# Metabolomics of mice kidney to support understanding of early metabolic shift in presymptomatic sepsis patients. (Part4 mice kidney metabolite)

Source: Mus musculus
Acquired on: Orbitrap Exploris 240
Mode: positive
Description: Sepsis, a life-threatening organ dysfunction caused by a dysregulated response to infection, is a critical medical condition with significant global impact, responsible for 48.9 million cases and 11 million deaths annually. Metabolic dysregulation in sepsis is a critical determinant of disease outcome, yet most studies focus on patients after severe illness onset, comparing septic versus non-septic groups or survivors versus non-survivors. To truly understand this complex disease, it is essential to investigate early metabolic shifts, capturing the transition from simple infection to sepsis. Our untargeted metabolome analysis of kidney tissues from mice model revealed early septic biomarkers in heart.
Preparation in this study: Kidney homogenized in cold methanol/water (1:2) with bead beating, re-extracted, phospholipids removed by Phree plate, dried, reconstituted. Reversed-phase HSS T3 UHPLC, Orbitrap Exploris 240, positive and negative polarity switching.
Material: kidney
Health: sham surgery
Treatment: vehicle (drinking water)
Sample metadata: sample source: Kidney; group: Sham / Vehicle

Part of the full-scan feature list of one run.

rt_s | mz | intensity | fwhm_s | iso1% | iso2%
80 | 194.102 | 1.8e6 | 3 | - | -
80 | 150.076 | 1.7e6 | 4 | - | -
80 | 176.092 | 1.4e6 | 3 | - | -
80 | 244.079 | 8.5e5 | 3 | - | -
80 | 133.050 | 8.3e5 | 4 | - | -
80 | 259.086 | 7.7e5 | 2 | - | -
80 | 260.053 | 5.4e5 | 4 | - | -
80 | 241.130 | 4.4e5 | 3 | - | -
80 | 115.039 | 3.4e5 | 4 | - | -
80 | 158.081 | 3.2e5 | 3 | - | -
80 | 73.028 | 2.7e5 | 3 | - | -
80 | 224.993 | 1.4e6 | 3 | - | -
80 | 218.113 | 1.2e6 | 3 | - | -
80 | 139.015 | 1.1e6 | 3 | - | -
80 | 166.053 | 9.8e5 | 3 | - | -
80 | 315.168 | 8.3e5 | 3 | - | -
80 | 624.067 | 8.2e5 | 3 | - | -
80 | 147.076 | 7.0e5 | 2 | - | -
80 | 634.997 | 6.5e5 | 3 | - | -
80 | 199.086 | 6.2e5 | 3 | - | -
80 | 821.026 | 6.0e5 | 2 | - | -
80 | 222.097 | 5.4e5 | 4 | - | -
80 | 132.066 | 5.3e5 | 3 | - | -
80 | 186.076 | 4.7e5 | 4 | - | -
80 | 285.953 | 3.0e5 | 3 | - | -
80 | 438.038 | 2.4e5 | 3 | - | -
81 | 204.087 | 1.7e6 | 3 | 6 | -
81 | 426.985 | 1.2e6 | 3 | - | -
81 | 86.096 | 1.1e6 | 3 | - | -
81 | 286.961 | 9.3e5 | 3 | - | -
81 | 177.087 | 8.3e5 | 3 | - | -
81 | 852.964 | 7.8e5 | 3 | - | -
81 | 114.003 | 5.1e5 | 3 | - | -
81 | 169.026 | 4.4e5 | 3 | - | -
81 | 115.004 | 3.7e5 | 3 | - | -
81 | 220.071 | 3.6e5 | 3 | - | -
81 | 132.102 | 2.6e5 | 4 | - | -
81 | 650.971 | 2.4e5 | 3 | - | -
82 | 319.161 | 2.0e6 | 3 | 11 | -
82 | 290.100 | 1.2e6 | 3 | - | -
